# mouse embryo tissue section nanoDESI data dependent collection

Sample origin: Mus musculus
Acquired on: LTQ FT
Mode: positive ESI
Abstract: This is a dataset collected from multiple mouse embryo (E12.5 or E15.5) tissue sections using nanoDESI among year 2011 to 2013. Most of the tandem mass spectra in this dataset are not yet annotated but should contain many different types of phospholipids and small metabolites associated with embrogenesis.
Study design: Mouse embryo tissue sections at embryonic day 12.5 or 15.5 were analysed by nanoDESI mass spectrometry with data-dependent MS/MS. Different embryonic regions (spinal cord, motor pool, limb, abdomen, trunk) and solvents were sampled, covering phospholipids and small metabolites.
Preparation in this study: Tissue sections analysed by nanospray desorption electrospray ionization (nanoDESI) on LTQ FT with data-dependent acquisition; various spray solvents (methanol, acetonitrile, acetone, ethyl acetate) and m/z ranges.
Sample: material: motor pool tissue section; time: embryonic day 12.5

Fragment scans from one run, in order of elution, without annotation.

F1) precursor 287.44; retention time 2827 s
(107.0124 5)  (111.0444 9)  (123.0856 5)  (126.9926 6)  (142.9830 7)  (151.0522 100)  (170.0826 3)  (175.0781 18)
(176.0379 5)  (197.0598 22)  (202.2203 5)  (213.1726 10)  (215.2036 6)  (219.0890 86)  (226.9715 16)  (227.9585 4)
(229.0299 7)  (230.0380 14)  (240.9443 40)  (243.1412 5)  (251.1573 4)  (255.1471 10)  (268.3071 81)  (269.2501 36)
(270.3395 9)

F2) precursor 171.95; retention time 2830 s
(69.0756 5)  (94.8624 4)  (97.1302 5)  (109.8861 29)  (111.0248 30)  (118.9253 4)  (125.0328 7)  (127.0211 6)
(137.0521 7)  (139.1344 20)  (140.1833 8)  (153.0252 100)  (154.0747 74)  (155.0618 19)

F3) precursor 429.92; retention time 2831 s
(218.8079 11)  (249.0893 14)  (267.2123 13)  (287.1904 12)  (293.0536 12)  (301.1198 14)  (303.0918 11)  (309.3269 23)
(311.2917 91)  (314.0660 10)  (315.3136 18)  (317.1613 48)  (318.0459 10)  (339.1634 12)  (340.1190 10)  (341.3558 11)
(342.1971 12)  (344.9474 12)  (354.2367 11)  (355.1661 10)  (360.9637 100)  (361.9887 35)  (367.3059 13)  (369.1705 39)
(370.3422 22)  (371.1451 13)  (372.0872 11)  (382.9709 44)  (383.9991 21)  (385.1430 16)  (387.3177 32)  (393.2435 13)
(397.2582 37)  (398.3665 11)  (400.8214 10)  (411.2871 30)

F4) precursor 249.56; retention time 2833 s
(100.9969 3)  (112.8795 92)  (118.1027 25)  (120.1026 5)  (150.9713 4)  (160.9949 4)  (165.0491 5)  (174.0807 3)
(175.0824 8)  (177.1084 3)  (180.9435 59)  (182.1128 3)  (186.9840 6)  (189.1017 24)  (191.1416 95)  (192.1730 6)
(193.0569 7)  (202.9978 100)  (203.8237 8)  (205.0842 23)  (206.2512 4)  (213.1723 8)  (214.1093 8)  (217.1416 24)
(221.1369 13)  (231.0803 66)  (232.1790 23)

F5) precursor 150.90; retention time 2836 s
(80.9405 5)  (83.0029 96)  (89.0284 10)  (90.8959 72)  (93.0486 8)  (102.0616 4)  (103.9982 8)  (109.1296 5)
(120.0761 100)  (130.1042 4)  (131.9895 35)  (132.9910 83)  (133.9872 5)  (141.1049 4)

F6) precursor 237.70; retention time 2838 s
(69.1015 5)  (107.1150 7)  (123.0892 29)  (125.0448 8)  (126.0486 7)  (127.1286 6)  (132.9717 35)  (134.0251 6)
(136.0960 52)  (137.1392 6)  (146.1484 4)  (151.2000 5)  (155.0613 6)  (159.1047 10)  (163.0285 6)  (164.0480 4)
(165.0412 6)  (166.1297 6)  (168.9560 26)  (170.0876 100)  (176.2243 4)  (177.1413 53)  (179.1469 38)  (181.0050 7)
(191.0692 32)  (191.9936 43)  (193.1567 28)  (194.9850 17)  (201.1737 8)  (205.1000 29)  (206.0775 4)  (208.9588 14)
(210.0643 5)  (219.1154 46)  (220.0683 41)  (221.1440 38)

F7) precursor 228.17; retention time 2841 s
(90.9017 3)  (95.9604 4)  (141.0967 31)  (158.9795 15)  (159.9403 5)  (167.0300 4)  (168.9716 56)  (170.0818 20)
(180.9487 5)  (182.2287 6)  (183.0337 100)  (184.0407 10)  (195.1398 22)  (196.0750 5)  (209.0371 6)  (210.0702 11)

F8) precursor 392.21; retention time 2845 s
(149.0766 100)  (167.0302 21)  (260.1852 6)  (260.8166 9)  (279.0065 38)  (305.2592 12)  (323.0521 4)  (333.0726 3)
(345.0982 3)  (359.3271 4)  (373.1793 3)  (374.1569 4)

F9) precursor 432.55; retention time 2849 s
(244.0702 16)  (285.1343 28)  (296.1176 36)  (305.1329 22)  (306.0784 26)  (312.3824 60)  (319.1876 20)  (319.9890 19)
(327.3059 16)  (333.0454 24)  (341.0549 16)  (342.0982 21)  (343.2487 23)  (347.2173 30)  (357.1887 15)  (364.0656 69)
(364.9667 16)  (371.4011 63)  (372.2821 23)  (373.1514 34)  (374.1117 18)  (375.2074 40)  (384.0292 16)  (385.1065 34)
(386.2749 40)  (387.2535 100)  (389.2291 23)  (395.2994 15)  (396.1283 18)  (399.2712 39)  (400.3786 17)  (401.4401 42)
(403.2202 34)  (414.4128 59)  (415.3900 41)  (418.2437 56)

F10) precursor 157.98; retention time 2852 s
(72.0936 18)  (78.9806 18)  (85.1081 5)  (88.9903 99)  (90.9783 100)  (98.0364 4)  (102.0561 7)  (111.0595 9)
(125.0399 43)  (134.1058 6)  (139.1410 20)  (141.1536 20)

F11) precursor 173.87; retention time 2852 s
(69.0116 3)  (72.1059 7)  (83.1049 8)  (84.9768 4)  (103.0914 4)  (105.0808 17)  (111.8716 4)  (113.0291 16)
(114.0611 5)  (115.0666 4)  (116.1365 4)  (125.0923 4)  (130.1577 4)  (138.9907 4)  (141.0712 4)  (143.0612 16)
(144.0870 10)  (154.8697 18)  (156.1133 100)  (157.0766 28)

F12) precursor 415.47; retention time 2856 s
(171.0442 12)  (172.0932 7)  (189.0991 11)  (190.1198 7)  (301.2451 63)  (302.2072 100)  (303.1991 11)  (347.0178 4)
(368.9598 9)  (371.1838 4)  (397.3672 4)

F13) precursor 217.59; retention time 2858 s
(69.9730 8)  (80.8911 80)  (84.9763 31)  (88.0412 6)  (91.0106 26)  (101.9528 7)  (113.1502 5)  (129.1094 13)
(129.8904 6)  (136.1501 5)  (137.1371 8)  (139.1049 7)  (143.1431 6)  (145.1317 14)  (146.0840 19)  (146.9455 4)
(148.9885 16)  (150.0697 16)  (153.1830 7)  (157.0197 36)  (159.2041 26)  (160.1931 7)  (171.1156 38)  (171.9787 13)
(173.1409 21)  (174.0171 12)  (175.0452 8)  (181.1394 7)  (185.0575 12)  (187.0474 4)  (189.1936 7)  (190.1471 6)
(199.0444 66)  (200.1574 100)  (201.2112 9)  (205.9632 8)

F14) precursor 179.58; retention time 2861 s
(98.0220 4)  (100.9886 100)  (105.0319 7)  (118.9827 15)  (120.0294 4)  (120.8447 4)  (132.9956 37)  (135.1301 8)
(135.9838 40)  (137.0212 6)  (138.0657 5)  (146.9399 9)  (148.0215 8)  (151.1886 5)  (152.1870 11)  (161.0857 34)
(162.1214 36)

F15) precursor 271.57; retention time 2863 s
(104.1423 4)  (111.0283 19)  (125.0240 4)  (127.0454 6)  (135.0682 79)  (139.9863 7)  (141.0490 3)  (151.1064 5)
(158.0950 9)  (171.1546 4)  (181.0006 17)  (183.2002 4)  (185.0413 4)  (185.9474 7)  (193.1586 4)  (196.9731 5)
(202.9923 60)  (208.1906 4)  (211.0615 7)  (212.9650 11)  (213.9967 21)  (225.0316 100)  (226.2474 3)  (227.0268 8)
(228.1352 4)  (235.0110 3)  (239.2446 9)  (252.9598 17)  (254.1560 7)

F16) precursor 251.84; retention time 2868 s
(94.9524 3)  (114.9211 8)  (122.9710 5)  (135.1465 4)  (141.0127 8)  (154.1193 3)  (163.0683 5)  (175.1038 5)
(177.2178 5)  (179.1133 28)  (182.8006 5)  (191.0232 25)  (193.0211 51)  (194.2458 3)  (205.0020 20)  (207.1717 100)
(208.1870 5)  (209.1722 4)  (215.0301 3)  (216.0146 5)  (219.0969 22)  (221.1281 4)  (224.0051 6)  (233.1541 25)
(234.0759 16)

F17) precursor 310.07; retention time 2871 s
(111.0496 32)  (135.0401 20)  (162.2007 12)  (163.2109 11)  (164.1059 15)  (165.0519 18)  (170.0714 36)  (175.1138 13)
(179.1676 23)  (181.1326 12)  (193.1670 14)  (195.1777 18)  (221.2598 65)  (222.2177 13)  (234.9974 17)  (240.9629 18)
(242.0917 19)  (247.1960 17)  (249.2016 33)  (250.1246 13)  (251.1210 96)  (252.1754 12)  (263.1033 46)  (264.0146 27)
(265.1447 46)  (266.2306 28)  (267.1925 16)  (269.2817 12)  (273.1331 16)  (274.1721 12)  (277.1526 100)  (278.1778 44)
(282.2164 26)  (291.1457 81)  (292.0875 69)  (293.2097 18)

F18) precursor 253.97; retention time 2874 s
(123.1116 21)  (129.1115 11)  (136.0562 8)  (137.1235 7)  (141.0254 11)  (152.1224 55)  (153.0776 5)  (163.1940 7)
(164.0347 31)  (165.1036 13)  (167.0872 26)  (177.1589 5)  (178.0096 4)  (179.1856 39)  (181.1844 8)  (183.0659 4)
(185.9011 100)  (191.0226 4)  (193.0493 32)  (194.2057 12)  (195.1744 29)  (197.1473 5)  (207.0723 30)  (208.0208 34)
(209.0926 61)  (210.1556 12)  (211.1494 15)  (216.0430 4)  (216.9669 10)  (221.1291 39)  (223.2664 14)  (225.1346 11)
(227.0820 6)  (235.1108 60)  (236.1893 28)  (237.1209 8)

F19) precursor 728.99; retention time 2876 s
(523.4711 5)  (545.4437 21)  (546.5317 10)  (669.3914 100)  (670.4379 42)

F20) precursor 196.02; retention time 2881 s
(80.8991 22)  (82.0941 5)  (83.0253 10)  (85.0586 5)  (89.0745 5)  (96.9935 16)  (109.1383 4)  (111.0425 5)
(116.0216 7)  (118.1256 20)  (121.1019 18)  (122.1058 8)  (123.1556 3)  (124.1030 3)  (125.0717 22)  (132.9666 15)
(134.0021 31)  (135.0256 48)  (135.9992 33)  (137.0975 16)  (139.1081 29)  (149.0402 34)  (150.0832 18)  (151.0901 31)
(151.9861 19)  (152.9619 9)  (156.9769 6)  (162.9763 100)  (164.1225 12)  (164.9537 22)  (165.9838 12)  (167.1904 20)
(168.1055 10)  (169.1280 6)  (177.1166 85)  (179.1562 44)

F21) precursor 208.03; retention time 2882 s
(63.0356 5)  (69.0809 5)  (78.9458 10)  (80.9604 17)  (83.0736 7)  (90.9777 6)  (111.0762 7)  (122.9517 25)
(127.0163 4)  (128.9458 7)  (131.1053 9)  (133.0548 5)  (134.0537 4)  (135.0796 10)  (139.9152 8)  (147.0079 64)
(148.0691 44)  (148.9339 23)  (150.1047 26)  (151.0135 7)  (160.9684 4)  (162.9975 100)  (164.0492 10)  (164.9619 11)
(166.0889 9)  (167.0493 4)  (171.1308 8)  (173.1885 4)  (175.0428 54)  (176.1563 20)  (177.0974 7)  (179.1910 8)
(189.0471 41)  (190.0205 74)  (191.1404 28)  (193.0382 5)

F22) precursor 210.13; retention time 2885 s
(80.9550 7)  (83.0279 5)  (93.0422 11)  (111.0790 10)  (121.0799 7)  (121.9407 4)  (123.0265 15)  (125.1144 5)
(135.1535 8)  (136.9373 6)  (138.1036 6)  (139.0484 7)  (141.0659 8)  (146.0932 92)  (148.0818 5)  (149.1397 22)
(150.0125 14)  (151.0020 24)  (151.9721 7)  (153.0773 6)  (163.1424 28)  (164.1542 11)  (165.1501 22)  (166.1008 14)
(167.1193 18)  (167.9278 5)  (173.0991 4)  (175.0159 7)  (177.1752 100)  (178.2245 22)  (179.0879 7)  (183.0690 7)
(191.0639 89)  (192.0053 81)  (193.0325 36)  (194.1288 7)

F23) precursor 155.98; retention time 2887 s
(59.9176 3)  (66.0383 5)  (85.0862 5)  (92.8660 5)  (95.0196 11)  (96.9810 7)  (109.9979 100)  (111.9846 69)
(119.0971 3)  (122.9719 50)  (124.0771 11)  (125.1047 4)  (127.1186 7)  (137.0762 54)  (138.0019 65)  (139.0986 7)

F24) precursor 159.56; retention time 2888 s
(60.0374 19)  (90.9996 100)  (100.9686 27)

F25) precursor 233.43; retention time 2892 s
(85.0881 33)  (86.0487 8)  (96.9434 100)  (105.0649 3)  (106.8688 5)  (109.1411 4)  (117.1326 3)  (120.1410 3)
(133.0015 3)  (145.1686 6)  (148.0311 4)  (157.1278 3)  (162.1980 4)  (164.9990 52)  (171.1278 8)  (173.0768 29)
(174.1807 9)  (175.1808 15)  (176.0886 6)  (187.0385 23)  (189.1568 12)  (190.1616 5)  (191.2135 4)  (197.2423 4)
(201.1936 22)  (214.9892 54)  (215.9604 17)

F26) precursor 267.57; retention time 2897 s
(141.0643 4)  (149.0577 4)  (150.9413 5)  (163.0135 22)  (170.0905 4)  (179.0924 23)  (181.0678 83)  (193.1608 6)
(195.1813 26)  (199.0401 4)  (200.0228 5)  (207.0133 15)  (207.9916 4)  (209.1274 16)  (211.2229 4)  (221.1074 6)
(223.0254 100)  (224.1032 5)  (231.1161 5)  (235.1423 13)  (239.0936 5)  (249.1555 20)  (250.1625 6)

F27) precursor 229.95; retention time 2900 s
(83.0441 5)  (108.0513 4)  (111.0663 9)  (116.0968 4)  (125.0769 100)  (127.1401 16)  (132.0274 5)  (139.0966 8)
(151.0052 5)  (153.0746 3)  (154.8478 7)  (159.1735 4)  (161.1457 5)  (169.1066 7)  (170.0694 18)  (173.0309 3)
(183.9951 9)  (185.0777 8)  (186.1038 3)  (197.0949 22)  (198.1418 5)  (211.1323 23)  (212.1951 18)  (213.1220 5)

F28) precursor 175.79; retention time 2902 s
(60.0266 46)  (70.0050 5)  (112.0462 11)  (114.0641 3)  (116.1060 41)  (117.1106 3)  (128.9587 24)  (130.0916 36)
(131.0647 33)  (132.0704 3)  (133.0350 5)  (134.1091 10)  (140.1278 7)  (143.1034 5)  (147.0770 34)  (148.0802 4)
(157.0631 96)  (158.1655 100)  (159.0523 12)

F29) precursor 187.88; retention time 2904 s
(68.9710 10)  (83.0807 7)  (96.0979 5)  (100.1073 8)  (110.9929 30)  (111.9331 3)  (117.1281 6)  (120.0308 18)
(123.9965 61)  (125.0353 17)  (127.0466 7)  (131.0729 12)  (141.1508 10)  (141.9470 17)  (143.0726 16)  (144.0715 9)
(154.9948 55)  (155.8279 4)  (159.0332 8)  (169.0026 32)  (170.0503 30)  (171.0912 100)

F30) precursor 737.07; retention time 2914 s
(465.5168 4)  (478.5723 4)  (479.4213 15)  (480.3618 19)  (493.4554 7)  (494.4229 5)  (544.7487 6)  (547.2696 4)
(549.3430 4)  (553.3827 10)  (591.9427 4)  (595.5498 4)  (599.9731 6)  (603.1520 5)  (618.7587 7)  (621.5012 5)
(635.5065 4)  (650.5738 6)  (659.4346 8)  (662.6066 16)  (664.0190 7)  (675.6801 10)  (676.5048 13)  (677.4227 77)
(678.4360 18)  (679.4307 10)  (689.6674 6)  (690.7256 12)  (691.6110 7)  (693.6484 11)  (703.5963 100)  (704.6194 51)
(705.5710 17)  (714.4709 7)  (718.5172 9)  (719.6639 7)

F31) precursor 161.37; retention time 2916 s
(82.9944 5)  (84.9417 9)  (100.9499 29)  (102.0739 35)  (103.0594 100)  (130.1203 5)  (144.1101 6)

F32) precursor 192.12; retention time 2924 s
(62.9532 5)  (122.9069 29)  (124.0263 4)  (134.1132 4)  (144.9921 3)  (173.1259 48)  (174.0635 100)  (174.9591 33)

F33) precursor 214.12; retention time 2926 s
(82.9664 4)  (113.0457 5)  (125.1241 5)  (127.0645 9)  (137.1338 6)  (139.1068 11)  (153.1685 34)  (155.1307 3)
(157.1370 3)  (163.0293 4)  (169.2148 27)  (170.1556 3)  (171.1825 4)  (177.0308 5)  (178.0221 4)  (181.0125 100)
(182.1476 6)  (183.1665 12)  (185.0763 3)  (195.0480 65)  (196.0521 19)  (197.1458 7)

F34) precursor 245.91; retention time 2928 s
(83.0758 8)  (84.9185 32)  (98.9924 6)  (111.9910 12)  (120.1302 20)  (125.0637 12)  (127.0129 21)  (128.9919 7)
(134.1185 17)  (140.9288 100)  (155.0843 7)  (167.1071 12)  (169.0192 7)  (172.0935 5)  (173.1604 6)  (175.1380 6)
(176.9078 80)  (178.0031 14)  (185.1075 19)  (186.0753 27)  (187.1171 67)  (188.0871 9)  (199.0354 16)  (199.9205 25)
(200.9647 38)  (202.1987 5)  (208.1446 6)  (209.2299 11)  (210.1454 8)  (213.2163 25)  (214.0530 6)  (215.0284 5)
(216.9271 6)  (227.2109 34)  (228.2241 35)  (229.1098 7)

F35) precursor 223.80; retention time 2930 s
(97.0126 4)  (127.0082 4)  (137.1045 4)  (149.1962 6)  (153.1120 4)  (155.0336 24)  (163.0076 14)  (164.0346 5)
(165.0631 29)  (166.0512 3)  (177.0455 42)  (178.1908 4)  (179.0711 45)  (180.9372 5)  (191.0916 100)  (192.1179 5)
(205.1088 15)  (206.0160 37)  (207.1433 9)

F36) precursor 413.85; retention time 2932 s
(171.0326 10)  (189.0576 10)  (301.1670 100)  (302.2515 17)

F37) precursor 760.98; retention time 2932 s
(265.2863 9)  (315.1849 15)  (419.3545 13)  (478.3386 35)  (480.7374 14)  (491.5875 11)  (496.2664 17)  (503.7094 20)
(504.5125 59)  (505.5327 26)  (522.5426 19)  (531.3013 16)  (559.4824 14)  (560.6159 12)  (576.3347 15)  (577.7878 12)
(591.6536 11)  (600.6149 8)  (613.4225 10)  (619.4613 11)  (635.3224 20)  (646.5653 11)  (670.1046 18)  (676.3530 15)
(692.7715 8)  (699.2795 14)  (700.5375 100)  (701.5356 70)  (702.7144 11)  (714.2876 29)  (717.5994 19)  (727.2615 34)
(728.5359 44)  (729.5833 72)  (742.4563 13)  (743.6886 14)

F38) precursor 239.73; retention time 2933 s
(83.0534 4)  (110.9068 7)  (122.9817 5)  (135.0244 17)  (141.1089 4)  (151.1514 6)  (153.1045 61)  (163.0365 11)
(167.0131 28)  (171.1245 4)  (179.1001 8)  (180.9958 8)  (193.0625 13)  (194.9898 100)  (203.1087 5)  (207.1052 34)
(208.2202 5)  (211.1582 3)  (221.0942 39)  (222.1476 9)

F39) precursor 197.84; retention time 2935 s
(69.0676 8)  (80.1072 3)  (81.0074 5)  (83.0378 18)  (84.9938 4)  (95.1221 6)  (109.0703 7)  (111.0196 12)
(113.0049 15)  (121.9796 10)  (122.9632 24)  (123.9313 3)  (124.9980 26)  (129.1035 4)  (130.0615 11)  (131.0023 18)
(134.8525 6)  (136.0698 4)  (137.1330 14)  (138.0756 9)  (139.0946 30)  (151.1975 11)  (152.1032 15)  (153.0774 15)
(154.0794 15)  (155.0285 5)  (156.0738 5)  (163.0640 3)  (165.0975 68)  (166.1353 11)  (167.1390 6)  (169.1227 4)
(179.0197 100)  (180.0406 44)  (180.9403 15)  (181.7937 4)

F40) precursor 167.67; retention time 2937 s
(69.0152 13)  (74.9724 5)  (76.0306 5)  (77.0666 3)  (80.9508 5)  (83.0907 5)  (85.0441 3)  (97.0951 3)
(99.0241 9)  (107.1000 19)  (108.0906 4)  (109.0981 16)  (111.1339 4)  (120.1632 12)  (121.0450 100)  (122.1099 4)
(123.1323 11)  (124.1113 5)  (125.1310 6)  (132.0350 3)  (134.9901 14)  (136.0945 11)  (137.1809 5)  (139.0506 17)
(140.1192 4)  (149.0063 52)  (149.9497 40)  (151.0518 13)  (159.1739 3)
